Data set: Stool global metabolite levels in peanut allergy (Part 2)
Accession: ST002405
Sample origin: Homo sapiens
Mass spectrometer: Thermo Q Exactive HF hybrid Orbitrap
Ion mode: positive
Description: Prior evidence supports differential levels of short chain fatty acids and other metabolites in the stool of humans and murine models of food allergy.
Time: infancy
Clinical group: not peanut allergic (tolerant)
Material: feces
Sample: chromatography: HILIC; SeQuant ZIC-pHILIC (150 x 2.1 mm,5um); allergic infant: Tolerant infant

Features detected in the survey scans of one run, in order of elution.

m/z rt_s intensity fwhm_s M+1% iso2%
192.0690 321 2.1e5 12 - -
297.2159 321 2.0e5 36 - -
245.1505 321 2.0e5 11 - -
219.1340 321 1.9e5 48 - -
281.1484 321 1.9e5 41 - -
249.1686 321 1.8e5 24 - -
139.0182 321 1.8e5 52 - -
224.1023 321 1.7e5 30 - -
184.0971 321 1.7e5 25 - -
369.2582 321 1.5e5 8 - -
298.1299 321 1.4e5 35 - -
226.0715 321 1.2e5 11 - -
283.1278 321 1.2e5 35 - -
230.1590 321 1.1e5 71 - -
591.4188 321 1.1e5 31 - -
496.3012 321 9.8e4 19 - -
332.1803 321 9.8e4 20 - -
281.1809 322 5.7e5 31 - -
282.1201 322 2.7e5 14 - -
224.1037 322 1.9e5 29 - -
371.1942 322 1.9e5 21 - -
140.0708 322 1.7e5 16 - -
238.1073 322 1.7e5 45 - -
234.1694 322 1.3e5 37 - -
214.0909 322 1.2e5 27 - -
139.0504 322 1.1e5 23 - -
180.0882 322 1.0e5 20 - -
125.0369 324 3.1e5 23 - -
246.1706 324 2.7e5 23 - -
248.1503 324 1.7e5 31 - -
81.0535 324 1.4e5 9 - -
90.0556 324 1.1e5 20 - -
234.1337 325 5.4e5 10 - -
216.0869 325 5.0e5 22 - -
165.0662 325 4.7e5 23 - -
227.1024 325 2.6e5 34 - -
461.2705 325 2.6e5 25 29 -
146.9808 325 2.3e5 38 - -
371.1907 325 1.7e5 30 - -
240.1223 325 1.4e5 44 - -
230.1572 325 1.3e5 46 - -
244.1178 325 1.3e5 43 - -
289.1807 325 1.2e5 24 - -
298.1272 325 1.2e5 27 - -
124.0254 325 1.1e5 19 - -
86.0971 325 1.1e5 14 - -
506.2958 325 1.1e5 10 - -
310.1756 325 1.1e5 15 - -
222.0797 325 1.0e5 11 - -
201.1126 325 1.0e5 7 - -
183.1020 325 1.0e5 17 - -
169.0692 325 9.7e4 7 - -
241.1175 326 2.7e5 34 - -
242.1144 326 1.8e5 48 - -
334.1956 326 1.5e5 28 - -
183.0769 326 1.4e5 25 - -
378.1930 326 1.3e5 27 - -
123.9899 326 1.2e5 10 - -
283.1297 326 1.2e5 12 - -
267.6673 326 1.1e5 34 - -
312.1928 328 4.5e5 15 28 -
283.2025 328 4.3e5 42 - -
134.0816 328 3.3e5 27 - -
192.0693 328 3.2e5 22 - -
157.0862 328 3.0e5 7 - -
246.1710 328 2.6e5 9 - -
658.2016 328 2.4e5 33 40 -
132.1022 328 2.3e5 29 - -
204.1234 328 2.2e5 11 - -
249.1701 328 2.2e5 38 - -
242.1125 328 1.8e5 45 - -
130.0867 328 1.8e5 15 - -
248.1483 328 1.6e5 34 - -
279.1326 328 1.6e5 38 - -
226.1277 328 1.3e5 20 - -
209.0924 328 1.2e5 19 - -
241.0846 328 1.2e5 21 - -
207.1017 328 1.1e5 29 - -
174.1493 328 9.7e4 7 - -
109.0323 329 5.5e5 17 - -
283.2005 329 3.8e5 36 - -
218.1389 329 3.5e5 24 - -
280.1730 329 1.8e5 29 - -
246.1346 329 1.6e5 16 - -
123.7118 329 1.5e5 17 - -
142.0866 329 1.5e5 11 - -
238.1084 329 1.4e5 29 - -
124.3687 329 1.3e5 19 - -
90.0919 329 1.2e5 30 - -
166.0867 329 1.2e5 20 - -
214.1082 329 1.1e5 18 - -
202.2282 329 9.8e4 16 - -
123.9900 331 1.4e5 10 - -
155.0819 331 1.2e5 69 - -
334.1986 331 9.7e4 17 - -
218.1219 331 9.7e4 16 - -
505.2935 332 4.9e5 19 - -
150.0554 332 2.9e5 15 - -
141.0662 332 2.9e5 16 - -
187.1081 332 1.2e5 41 - -
